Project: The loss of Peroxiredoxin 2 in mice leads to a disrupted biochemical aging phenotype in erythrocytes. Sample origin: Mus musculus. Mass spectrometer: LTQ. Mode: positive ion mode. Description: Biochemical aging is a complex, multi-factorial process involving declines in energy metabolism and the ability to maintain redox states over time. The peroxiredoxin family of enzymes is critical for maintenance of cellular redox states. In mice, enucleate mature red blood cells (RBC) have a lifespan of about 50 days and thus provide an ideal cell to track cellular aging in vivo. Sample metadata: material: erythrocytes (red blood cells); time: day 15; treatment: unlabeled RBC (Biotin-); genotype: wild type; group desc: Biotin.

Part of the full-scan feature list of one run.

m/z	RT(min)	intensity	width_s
229.0	2.59	2.6e4	3
285.0	2.59	2.4e4	4
300.9	2.59	1.9e4	5
304.2	2.59	1.7e4	4
221.1	2.59	1.6e4	3
435.1	2.59	1.5e4	4
282.1	2.59	1.4e4	2
356.1	2.59	1.3e4	2
277.2	2.59	1.0e4	2
190.2	2.60	8.5e4	2
358.2	2.60	7.2e4	1
299.8	2.60	5.2e4	3
585.0	2.60	3.8e4	2
421.3	2.60	2.3e4	3
438.8	2.60	2.2e4	2
299.0	2.60	1.7e4	2
446.9	2.60	1.7e4	2
272.1	2.60	1.7e4	2
448.2	2.60	1.6e4	3
426.0	2.60	1.4e4	3
387.9	2.60	1.3e4	1
363.3	2.60	1.3e4	4
449.1	2.60	1.3e4	2
281.2	2.60	1.2e4	3
364.4	2.60	1.1e4	3
352.8	2.61	8.4e4	1
374.0	2.61	3.4e4	3
375.9	2.61	3.0e4	2
336.1	2.61	2.6e4	3
410.7	2.61	2.4e4	3
286.0	2.61	1.6e4	4
355.3	2.61	1.1e4	4
409.0	2.61	1.1e4	9
314.0	2.61	9.9e3	4
406.3	2.61	2.0e4	3
230.1	2.61	1.6e4	13
572.6	2.61	1.5e4	2
593.0	2.61	1.1e4	2
373.4	2.61	1.1e4	2
603.0	2.61	1.0e4	4
